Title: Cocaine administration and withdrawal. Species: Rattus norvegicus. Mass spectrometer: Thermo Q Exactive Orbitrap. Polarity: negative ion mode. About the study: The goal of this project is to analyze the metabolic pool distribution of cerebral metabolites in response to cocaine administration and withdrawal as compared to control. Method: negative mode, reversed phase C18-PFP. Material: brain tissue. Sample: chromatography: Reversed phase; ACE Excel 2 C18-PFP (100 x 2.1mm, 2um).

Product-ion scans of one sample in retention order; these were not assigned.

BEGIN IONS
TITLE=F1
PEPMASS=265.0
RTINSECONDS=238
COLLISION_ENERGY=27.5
93.0 59
109.0 999
170.9 50
178.1 63
179.1 62
220.8 143
END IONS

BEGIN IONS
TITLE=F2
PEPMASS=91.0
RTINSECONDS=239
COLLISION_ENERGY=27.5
59.0 60
70.9 67
89.0 35
91.0 999
END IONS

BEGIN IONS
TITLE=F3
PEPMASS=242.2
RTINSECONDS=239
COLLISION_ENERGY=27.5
181.1 576
182.2 68
224.3 60
225.1 999
226.1 140
END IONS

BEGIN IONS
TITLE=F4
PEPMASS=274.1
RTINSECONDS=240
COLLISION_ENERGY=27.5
200.1 118
230.2 999
231.2 102
END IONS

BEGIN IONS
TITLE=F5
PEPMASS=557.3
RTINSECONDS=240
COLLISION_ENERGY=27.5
379.2 999
380.3 194
395.3 226
396.4 47
512.1 42
537.9 47
END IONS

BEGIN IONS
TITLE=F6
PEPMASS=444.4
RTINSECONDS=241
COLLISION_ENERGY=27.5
128.0 158
146.1 178
181.1 70
194.2 46
225.0 162
297.1 63
304.1 42
314.2 451
315.2 537
316.1 85
324.3 46
325.0 53
355.1 54
356.3 128
359.1 51
381.4 50
382.3 245
383.2 46
397.2 45
399.5 290
400.3 926
401.2 233
414.9 63
417.1 63
425.1 223
426.2 999
427.2 340
END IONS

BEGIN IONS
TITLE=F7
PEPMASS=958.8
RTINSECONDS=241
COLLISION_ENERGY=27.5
747.6 101
770.5 49
907.2 134
912.6 135
913.9 66
921.8 594
927.8 181
928.7 108
934.4 104
935.3 264
936.7 999
937.4 316
938.0 90
939.9 58
941.1 111
943.3 377
944.2 596
945.1 58
END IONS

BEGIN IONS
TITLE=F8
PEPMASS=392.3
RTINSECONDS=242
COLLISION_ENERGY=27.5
317.2 999
318.3 226
348.3 48
374.2 203
375.2 52
END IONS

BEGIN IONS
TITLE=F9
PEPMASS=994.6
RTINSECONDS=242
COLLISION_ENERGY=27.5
651.6 235
750.4 466
757.7 157
784.8 155
785.9 160
790.6 140
834.4 205
858.3 246
859.9 135
873.6 330
876.1 444
884.5 494
906.4 414
908.9 301
913.9 999
914.8 428
921.0 233
931.9 730
949.4 172
950.3 441
961.6 332
963.8 179
971.6 314
973.2 180
975.7 199
977.1 338
978.6 326
984.1 261
END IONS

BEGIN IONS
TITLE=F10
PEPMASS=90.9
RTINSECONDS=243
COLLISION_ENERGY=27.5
59.0 42
61.0 7
71.0 62
88.9 44
90.9 999
END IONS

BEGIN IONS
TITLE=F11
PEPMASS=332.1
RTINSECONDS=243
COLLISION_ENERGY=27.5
167.1 47
211.0 134
245.1 999
END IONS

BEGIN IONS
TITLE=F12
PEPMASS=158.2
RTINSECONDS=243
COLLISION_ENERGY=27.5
157.2 41
158.2 999
END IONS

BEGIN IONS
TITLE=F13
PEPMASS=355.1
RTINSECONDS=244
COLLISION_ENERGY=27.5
193.1 45
237.0 258
311.1 999
END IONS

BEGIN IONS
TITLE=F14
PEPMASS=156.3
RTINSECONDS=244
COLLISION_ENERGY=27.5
101.1 1
111.1 3
113.1 1
117.0 2
129.1 1
137.1 7
138.8 1
141.0 1
156.3 999
END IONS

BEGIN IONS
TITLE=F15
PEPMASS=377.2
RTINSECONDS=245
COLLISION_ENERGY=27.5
231.1 239
233.1 60
241.2 71
259.2 798
260.2 88
276.0 69
285.0 136
303.1 999
304.1 150
305.2 85
359.1 47
END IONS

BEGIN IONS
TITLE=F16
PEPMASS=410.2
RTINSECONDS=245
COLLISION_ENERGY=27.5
128.0 200
281.2 688
282.2 114
366.2 175
391.6 120
392.2 999
393.3 187
END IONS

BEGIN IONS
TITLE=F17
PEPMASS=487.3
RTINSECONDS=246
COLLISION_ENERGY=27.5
154.3 45
160.8 48
163.1 45
166.9 888
188.9 295
195.2 60
297.4 72
323.3 70
324.4 210
342.2 61
359.3 161
362.9 53
369.3 76
384.5 41
396.9 61
401.2 99
412.6 117
413.3 85
441.6 113
442.3 114
443.1 91
444.1 108
452.0 41
455.3 42
466.0 105
469.3 999
470.4 42
473.4 48
END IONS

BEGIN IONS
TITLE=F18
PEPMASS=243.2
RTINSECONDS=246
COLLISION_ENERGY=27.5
78.8 999
END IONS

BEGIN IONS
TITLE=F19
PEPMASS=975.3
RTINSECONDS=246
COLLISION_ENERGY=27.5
487.3 999
567.2 351
END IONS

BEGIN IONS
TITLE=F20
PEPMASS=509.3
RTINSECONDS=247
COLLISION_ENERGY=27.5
389.3 240
390.4 64
473.2 149
474.2 51
491.2 999
492.3 303
END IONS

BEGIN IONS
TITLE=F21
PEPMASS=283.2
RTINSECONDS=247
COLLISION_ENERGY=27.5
221.1 999
222.2 46
265.2 446
END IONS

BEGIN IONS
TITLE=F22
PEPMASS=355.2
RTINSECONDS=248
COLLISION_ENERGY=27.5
237.1 128
267.3 60
311.1 999
END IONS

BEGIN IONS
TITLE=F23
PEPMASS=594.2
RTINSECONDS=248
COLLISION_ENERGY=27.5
496.4 564
497.4 162
514.4 344
515.4 122
576.2 999
577.2 273
END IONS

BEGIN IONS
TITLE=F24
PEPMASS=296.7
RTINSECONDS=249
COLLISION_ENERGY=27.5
199.9 999
200.9 70
222.0 266
223.0 46
253.3 75
279.1 77
281.0 145
END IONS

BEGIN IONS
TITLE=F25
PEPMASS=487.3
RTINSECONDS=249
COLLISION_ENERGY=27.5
223.1 81
285.2 140
313.3 126
323.9 375
326.0 485
337.3 155
339.8 113
368.0 257
369.2 137
377.1 84
381.3 97
401.4 99
411.3 100
412.4 269
413.0 150
413.9 106
417.5 134
426.5 83
428.2 192
442.3 667
443.2 462
444.2 267
453.9 175
455.2 127
468.2 999
469.1 686
470.2 328
477.2 125
END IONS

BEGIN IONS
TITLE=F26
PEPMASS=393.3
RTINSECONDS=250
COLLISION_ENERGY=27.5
313.3 999
314.3 161
END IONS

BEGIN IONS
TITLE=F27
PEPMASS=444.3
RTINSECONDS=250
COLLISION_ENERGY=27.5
127.9 292
145.9 264
271.1 207
314.5 242
315.2 472
316.3 72
354.2 84
355.2 44
382.3 52
400.2 503
401.4 110
426.1 999
427.1 177
END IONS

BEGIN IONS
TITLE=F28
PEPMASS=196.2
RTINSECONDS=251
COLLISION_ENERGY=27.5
96.8 999
98.9 45
END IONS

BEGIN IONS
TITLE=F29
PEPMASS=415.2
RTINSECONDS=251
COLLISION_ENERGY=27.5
352.4 43
355.2 124
371.1 999
372.3 278
396.3 81
397.2 70
END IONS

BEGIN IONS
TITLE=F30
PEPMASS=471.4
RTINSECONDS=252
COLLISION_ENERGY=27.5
339.3 137
352.3 381
353.4 128
356.3 278
357.4 109
396.3 999
397.3 217
409.3 460
410.4 141
414.3 71
427.3 551
428.4 103
453.2 430
454.4 148
END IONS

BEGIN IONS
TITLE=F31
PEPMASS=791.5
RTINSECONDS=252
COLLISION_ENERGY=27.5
766.8 999
770.7 84
776.8 424
END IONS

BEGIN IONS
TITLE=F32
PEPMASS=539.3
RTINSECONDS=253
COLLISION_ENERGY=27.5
313.1 47
345.2 336
346.3 87
377.2 999
378.3 212
401.1 46
END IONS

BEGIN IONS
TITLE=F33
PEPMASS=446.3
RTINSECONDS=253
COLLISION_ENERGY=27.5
127.9 261
146.1 94
273.1 253
274.3 47
317.1 164
401.5 43
402.3 450
403.3 128
428.2 999
429.3 266
END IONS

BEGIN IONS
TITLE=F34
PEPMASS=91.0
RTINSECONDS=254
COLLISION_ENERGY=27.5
59.0 47
71.0 43
88.9 40
90.9 999
END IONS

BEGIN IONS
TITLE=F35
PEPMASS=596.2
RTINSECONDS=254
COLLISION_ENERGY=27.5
402.2 458
403.3 98
434.2 999
435.3 166
458.2 75
564.2 185
END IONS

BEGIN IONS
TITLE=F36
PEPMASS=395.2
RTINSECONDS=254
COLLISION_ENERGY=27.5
166.9 80
181.1 155
237.1 119
240.0 116
253.0 308
269.0 146
288.8 128
299.2 117
300.9 86
307.1 155
309.2 169
316.4 134
323.3 232
325.3 87
332.1 247
333.5 254
348.4 90
350.2 472
351.0 541
352.2 105
358.9 207
373.1 83
376.2 415
377.1 999
378.0 193
391.1 176
392.4 135
395.1 98
END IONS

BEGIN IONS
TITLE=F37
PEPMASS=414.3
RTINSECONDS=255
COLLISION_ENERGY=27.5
277.3 94
294.1 48
321.2 202
322.2 47
338.2 42
339.3 999
340.2 175
352.3 558
353.5 124
355.0 109
357.3 121
370.3 378
371.3 130
396.3 909
397.3 265
END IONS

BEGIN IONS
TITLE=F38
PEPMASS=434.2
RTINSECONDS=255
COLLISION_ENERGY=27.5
390.3 999
END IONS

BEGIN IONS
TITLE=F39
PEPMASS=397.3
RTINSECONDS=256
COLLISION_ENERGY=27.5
179.5 56
188.3 41
265.1 130
266.1 49
267.3 44
269.2 90
275.3 50
277.0 76
279.4 71
282.5 45
314.3 219
320.0 62
336.2 42
337.3 49
352.5 184
353.2 999
354.5 131
356.1 50
365.2 43
375.5 43
378.3 142
379.3 156
END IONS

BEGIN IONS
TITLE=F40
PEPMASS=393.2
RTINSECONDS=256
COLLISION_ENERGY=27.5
313.2 999
314.2 189
END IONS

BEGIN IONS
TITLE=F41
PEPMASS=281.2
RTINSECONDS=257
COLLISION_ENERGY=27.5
263.2 999
END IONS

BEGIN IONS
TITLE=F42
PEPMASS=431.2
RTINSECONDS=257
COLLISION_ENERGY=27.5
159.9 999
161.0 156
288.1 101
304.1 312
325.0 55
386.4 63
388.4 48
408.1 59
412.1 48
413.3 51
END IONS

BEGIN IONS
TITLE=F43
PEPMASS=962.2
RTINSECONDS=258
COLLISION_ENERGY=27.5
801.8 103
807.4 69
810.4 90
811.1 69
833.9 202
852.3 110
857.4 120
883.8 69
891.4 72
911.4 79
917.3 70
920.3 344
923.2 251
923.9 105
926.8 140
927.7 63
932.5 64
938.3 219
939.4 294
940.7 149
941.5 138
943.4 131
944.6 427
945.8 999
947.2 869
948.0 447
948.6 689
949.5 611
END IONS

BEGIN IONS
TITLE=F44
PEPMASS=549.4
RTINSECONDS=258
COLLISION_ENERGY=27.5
463.4 999
464.3 232
487.4 638
488.4 177
531.3 535
532.3 142
END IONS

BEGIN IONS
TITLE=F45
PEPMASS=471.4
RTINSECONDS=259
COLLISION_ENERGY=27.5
321.2 44
339.3 80
352.3 247
353.4 54
356.3 229
357.3 57
396.3 999
397.3 221
409.4 428
410.4 87
414.1 73
427.4 417
428.4 116
453.4 472
454.2 158
END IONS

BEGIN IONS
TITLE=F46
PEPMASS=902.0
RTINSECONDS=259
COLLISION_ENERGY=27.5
542.5 125
545.2 132
607.6 129
674.4 601
678.8 165
701.3 167
740.9 465
763.8 313
779.8 155
811.3 166
817.9 283
821.7 158
839.3 135
843.1 202
847.7 206
848.6 284
851.7 145
854.2 160
857.1 301
858.3 508
867.9 163
870.6 331
879.7 142
882.0 999
883.1 348
884.3 658
886.8 740
889.3 360
END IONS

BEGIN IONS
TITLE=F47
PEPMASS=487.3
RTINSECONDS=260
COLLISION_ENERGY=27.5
291.1 59
296.3 58
345.4 245
357.3 144
361.3 300
362.4 58
383.4 202
384.6 59
393.4 122
402.2 79
404.2 100
418.2 70
424.3 56
425.4 61
428.0 114
441.4 104
442.4 215
444.2 315
446.4 107
447.2 97
450.4 77
454.2 63
455.4 191
456.7 132
468.3 611
469.1 999
470.2 278
473.0 77
END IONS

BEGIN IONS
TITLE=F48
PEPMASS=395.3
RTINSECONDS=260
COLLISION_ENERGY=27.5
124.1 53
200.1 179
245.2 55
249.2 51
262.2 50
263.7 48
265.1 88
266.6 47
267.8 134
273.0 47
288.1 47
323.4 55
333.3 81
334.9 45
349.2 46
350.3 246
351.3 365
358.4 82
362.3 104
366.2 91
368.1 49
376.1 999
377.3 184
378.3 298
391.1 80
END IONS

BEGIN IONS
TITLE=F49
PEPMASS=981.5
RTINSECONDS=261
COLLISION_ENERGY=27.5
776.5 67
821.4 63
834.8 159
913.7 130
917.5 112
919.3 135
925.3 85
930.3 128
931.5 103
934.1 107
941.9 80
945.0 123
945.9 107
948.2 157
950.8 272
953.0 138
954.7 144
956.0 64
957.2 369
957.9 161
962.3 95
963.7 187
965.0 419
965.9 468
967.0 999
967.7 386
968.4 575
969.8 152
END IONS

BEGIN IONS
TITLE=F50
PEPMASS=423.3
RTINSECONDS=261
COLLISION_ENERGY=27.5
153.9 402
167.1 69
168.2 104
179.2 73
273.8 184
286.5 75
326.3 84
335.2 85
345.4 84
347.3 110
349.4 88
358.1 72
362.1 136
373.3 73
378.0 481
379.0 712
380.2 278
382.1 143
390.0 138
391.1 472
392.2 291
398.1 131
401.6 104
404.1 208
405.3 999
406.3 462
407.1 391
409.1 132
END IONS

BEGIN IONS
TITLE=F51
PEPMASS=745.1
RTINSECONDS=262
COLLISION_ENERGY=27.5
703.6 42
709.7 50
735.1 999
END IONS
